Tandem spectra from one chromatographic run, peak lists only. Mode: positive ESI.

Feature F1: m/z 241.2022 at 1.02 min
strong (>30%): 162.973 180.983 241.206
medium (5-30%): 119.084 134.976 159.015 161.949 161.969 163.975 164.968 179.142 194.926 221.080 239.087

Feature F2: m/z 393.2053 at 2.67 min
strong (>30%): 393.210
medium (5-30%): 135.093 165.002 178.948 184.097 191.995 201.921 226.956 240.978 314.871 314.927 335.105 391.184 391.226

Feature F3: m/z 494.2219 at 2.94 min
strong (>30%): 494.229
weak (<5%): 129.051 191.957 195.964 226.962 276.187 305.182 332.227 338.674 360.875 387.234 401.118 476.269 482.100

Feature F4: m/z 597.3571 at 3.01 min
strong (>30%): 178.122 467.254 580.336 597.363
medium (5-30%): 131.048 178.153 179.126 216.140 374.247 375.245 468.259 469.259 581.345 582.340

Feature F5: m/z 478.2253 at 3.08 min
strong (>30%): 157.023 173.081 197.124 199.113 273.154 278.956 291.067 340.923 394.006 425.216 439.171 443.223 475.277 476.220

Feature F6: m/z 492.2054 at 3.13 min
strong (>30%): 492.212
medium (5-30%): 133.055 153.073 176.033 323.120 335.205 353.075 356.910 380.824 401.242 413.231 421.074 470.331 481.232

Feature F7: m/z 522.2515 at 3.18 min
strong (>30%): 120.083 131.081 164.104 185.136 187.076 192.099 193.100 240.170 298.198 307.117 315.949 355.880 491.311 520.259

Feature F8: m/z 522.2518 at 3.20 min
strong (>30%): 522.259
medium (5-30%): 164.108 192.102
weak (<5%): 107.083 111.077 277.188 295.200 308.108 308.227 330.174 366.875 464.301 482.205 520.239

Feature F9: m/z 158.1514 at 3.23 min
strong (>30%): 158.154
medium (5-30%): 72.007 101.002 102.090 102.112 107.997 114.965 116.975 118.129 144.082 146.013
weak (<5%): 103.090 118.956

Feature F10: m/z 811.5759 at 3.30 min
strong (>30%): 145.099 277.181 306.198 427.180 453.200 534.970 598.730 608.158 618.891 651.346 695.942 733.739 742.448 779.582

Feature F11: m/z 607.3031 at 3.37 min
strong (>30%): 543.313
medium (5-30%): 211.146 350.993 355.220 360.153 361.167 392.744 398.256 446.815 465.233 493.758 544.320 544.404 605.374

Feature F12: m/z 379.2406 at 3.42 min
strong (>30%): 379.245
medium (5-30%): 91.055 158.971 174.976 203.106 236.130 291.156 303.229 321.141 323.191 329.131 351.160 355.112 377.141

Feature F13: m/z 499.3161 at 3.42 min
strong (>30%): 499.322
medium (5-30%): 162.087 183.012 223.127 231.115 258.112 306.170 322.144 377.245 399.260 411.240 468.252 480.279 497.287

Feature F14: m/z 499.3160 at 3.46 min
strong (>30%): 499.323
medium (5-30%): 496.229
weak (<5%): 152.108 156.945 226.947 232.855 270.088 295.101 330.204 352.048 366.160 384.870 407.986 497.242

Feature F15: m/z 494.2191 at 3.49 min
strong (>30%): 145.123 171.136 236.050 237.051 243.242 255.186 260.923 269.203 311.120 320.194 345.849 355.258 362.283 492.218

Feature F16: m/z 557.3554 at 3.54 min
strong (>30%): 202.024 226.952 257.122 285.184 288.930 331.246 380.280 422.971 469.227 472.387 510.125 522.130 528.501 554.262

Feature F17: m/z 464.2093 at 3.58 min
strong (>30%): 169.039 236.901 245.095 317.012 321.191 327.944 384.183 385.233 386.239 414.231 428.521 432.079 462.202 462.358

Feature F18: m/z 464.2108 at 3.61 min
strong (>30%): 154.124 179.145 184.882 241.919 257.953 264.937 304.120 337.105 338.089 386.251 420.858 432.240 435.265 462.207

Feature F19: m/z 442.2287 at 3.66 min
strong (>30%): 424.224 425.227
medium (5-30%): 137.062 155.028 164.071 183.021 200.046 201.028 218.058 224.199 370.237 426.223 427.223 442.232

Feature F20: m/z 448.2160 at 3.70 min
strong (>30%): 448.222
medium (5-30%): 220.051 320.112 427.223
weak (<5%): 190.019 223.157 371.186 380.122 409.175 421.336 441.982 445.236 446.245 446.289

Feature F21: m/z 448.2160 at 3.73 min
strong (>30%): 115.057 166.946 230.139 233.070 275.108 279.218 295.925 320.265 372.197 387.193 418.209 426.226 440.733 446.277

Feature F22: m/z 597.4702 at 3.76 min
strong (>30%): 310.235
medium (5-30%): 214.047 278.205 308.218 309.228 311.238 348.830 365.190 437.190 443.126 474.189 498.739 498.993 595.375

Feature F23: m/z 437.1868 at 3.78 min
strong (>30%): 434.208
medium (5-30%): 123.118 132.986 210.194 215.097 230.146 300.923 310.251 316.234 339.716 405.760 434.253 435.213 435.273

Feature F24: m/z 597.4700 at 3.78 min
strong (>30%): 310.236 311.239
medium (5-30%): 161.017 175.074 242.917 270.262 278.208 304.891 308.219 309.220 313.244 403.251 519.176 595.323

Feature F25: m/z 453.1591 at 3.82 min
strong (>30%): 165.007 218.054 390.224 424.224 425.229
medium (5-30%): 98.062 146.062 164.117 254.145 297.066 310.251 362.227 389.663 451.305

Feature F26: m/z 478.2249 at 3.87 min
strong (>30%): 50.026 101.002 189.168 236.217 264.928 402.162 424.238 425.308 427.212 428.293 441.144 443.223 474.580 476.205

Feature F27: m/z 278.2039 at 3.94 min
strong (>30%): 96.970 126.902 146.069 170.084 196.914 198.040 208.967 210.913 217.083 219.140 226.098 238.983 240.073 260.016

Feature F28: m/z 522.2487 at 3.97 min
strong (>30%): 522.256
medium (5-30%): 173.076 180.138 207.058 278.210 279.213 332.228 336.094 337.103 481.243 486.293 504.591 520.246 520.310

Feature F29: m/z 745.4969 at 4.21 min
strong (>30%): 164.101 195.998 250.180 362.767 363.264 364.268 474.750 538.222 554.353 669.413 670.592 685.445 688.475 715.517

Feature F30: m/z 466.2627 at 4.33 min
strong (>30%): 187.055 260.201 268.916 271.011 299.161 322.184 341.651 371.203 392.712 404.201 408.280 420.328 463.230 464.238

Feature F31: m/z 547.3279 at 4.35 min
strong (>30%): 432.271 547.335
medium (5-30%): 388.288 433.275 444.517
weak (<5%): 115.963 134.969 225.165 388.916 400.254 434.276 503.241 509.999 519.007

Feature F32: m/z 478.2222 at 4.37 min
strong (>30%): 476.216
medium (5-30%): 140.142 263.301 270.979 341.052 349.098 351.694 429.515 430.654 430.819 435.166 442.221 444.207 444.240

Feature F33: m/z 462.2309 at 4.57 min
strong (>30%): 462.241

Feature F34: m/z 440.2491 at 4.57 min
strong (>30%): 148.076 167.025 354.244 390.219 408.230 410.228 422.244 440.254
medium (5-30%): 131.048 169.024 184.050 391.222 392.217 409.230

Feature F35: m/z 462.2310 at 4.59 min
strong (>30%): 462.240

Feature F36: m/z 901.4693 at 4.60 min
strong (>30%): 462.239 463.242 464.236
medium (5-30%): 465.238

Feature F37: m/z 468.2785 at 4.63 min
strong (>30%): 465.240 466.240
medium (5-30%): 201.053 204.046 224.199 266.202 398.906 403.863 408.229 417.848 424.057 434.300 465.328 468.279

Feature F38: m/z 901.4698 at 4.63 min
strong (>30%): 462.239 464.236
medium (5-30%): 463.242 465.240

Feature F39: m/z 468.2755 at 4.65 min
strong (>30%): 465.238 466.241
medium (5-30%): 151.065 165.075 189.036 192.102 210.107 213.088 328.894 337.154 390.213 393.079 440.195 464.778

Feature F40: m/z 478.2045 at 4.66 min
strong (>30%): 219.072 224.205 280.890 338.910 354.865 355.942 369.151 396.994 410.277 421.729 455.275 459.273 472.687 476.292

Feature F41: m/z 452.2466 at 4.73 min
strong (>30%): 452.252
medium (5-30%): 161.111 178.125 199.041 200.044 201.160 216.898 218.104 290.807 295.200 332.886 347.947 357.039 361.894

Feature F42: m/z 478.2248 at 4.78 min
strong (>30%): 133.088 187.034 193.046 212.900 248.171 375.178 425.033 431.502 433.666 440.283 453.324 455.139 459.275 476.220

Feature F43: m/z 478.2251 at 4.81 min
strong (>30%): 476.217

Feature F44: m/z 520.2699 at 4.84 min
strong (>30%): 121.099 274.067 295.200 314.877 412.893 419.094 424.192 439.519 444.904 463.129 468.272 484.223 488.211 508.514

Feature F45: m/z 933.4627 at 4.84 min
strong (>30%): 478.234 480.232
medium (5-30%): 479.236 481.233

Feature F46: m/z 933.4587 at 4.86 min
strong (>30%): 478.234 480.231
medium (5-30%): 479.235 481.235

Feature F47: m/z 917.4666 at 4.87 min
strong (>30%): 462.238 463.242 464.236 478.233 479.236 480.230
medium (5-30%): 218.055 465.238 481.230
weak (<5%): 182.036 202.050 437.960 456.262 520.164

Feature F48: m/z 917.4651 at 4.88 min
strong (>30%): 462.237 464.234 478.233 480.228
medium (5-30%): 463.238 465.240 479.236 481.236
weak (<5%): 202.052 220.053 426.212 458.243 459.254 478.332

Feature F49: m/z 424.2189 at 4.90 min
strong (>30%): 424.224
medium (5-30%): 109.105 141.070 164.073 164.987 165.050 172.048 183.021 189.165 201.036 218.058 370.237 378.222 408.207

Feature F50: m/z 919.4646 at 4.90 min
strong (>30%): 462.239 464.235 478.233 480.230
medium (5-30%): 463.242 465.237 479.238 481.232
weak (<5%): 467.225 482.233

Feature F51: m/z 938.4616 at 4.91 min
strong (>30%): 478.234 479.237 480.232 481.232
medium (5-30%): 482.235

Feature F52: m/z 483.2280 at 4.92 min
strong (>30%): 480.232 481.233
weak (<5%): 479.246 480.160

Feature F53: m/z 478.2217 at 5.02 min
strong (>30%): 413.305 429.197 440.224 476.218
medium (5-30%): 251.157 290.898 323.868 354.917 390.413 399.849 439.272 442.251 457.123 459.273

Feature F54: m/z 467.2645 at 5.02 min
strong (>30%): 464.237 465.238
medium (5-30%): 107.088 184.055 204.114 351.127 352.130 362.859 383.026 387.678 395.125 402.324 411.826 430.163

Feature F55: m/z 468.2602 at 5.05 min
strong (>30%): 466.270
medium (5-30%): 465.240

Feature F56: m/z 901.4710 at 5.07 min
strong (>30%): 462.239 464.237
medium (5-30%): 463.242 465.239

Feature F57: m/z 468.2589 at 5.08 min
strong (>30%): 465.238 466.266
medium (5-30%): 255.987 408.226 410.237
weak (<5%): 131.050 149.059 166.039 239.961 316.984 440.246 445.738 463.316 464.229

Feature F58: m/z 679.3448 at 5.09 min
strong (>30%): 459.230 459.729 460.229 460.730
medium (5-30%): 184.051 249.111 410.228 443.215 444.714 461.234 461.728 462.180 462.238 676.465

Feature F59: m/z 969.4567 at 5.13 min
strong (>30%): 462.239 464.236
medium (5-30%): 460.187 462.190 463.245 465.247 524.206 526.208 527.210 530.228 532.224
weak (<5%): 463.188 479.208 480.203

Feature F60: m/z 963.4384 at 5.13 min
strong (>30%): 460.193 461.198 462.239 478.205 524.208 526.208
medium (5-30%): 462.192 463.242 464.237 479.205 480.205 496.212 525.213 526.325

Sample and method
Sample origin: Cyanobacteria
Mass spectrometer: maXis
Preparation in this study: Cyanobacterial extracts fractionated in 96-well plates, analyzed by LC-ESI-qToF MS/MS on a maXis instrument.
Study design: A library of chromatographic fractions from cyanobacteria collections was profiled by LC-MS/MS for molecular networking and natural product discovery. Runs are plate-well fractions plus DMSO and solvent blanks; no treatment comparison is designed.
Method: LC-ESI-qToF MS/MS, maXis
Study: Cyanobacteria
MassIVE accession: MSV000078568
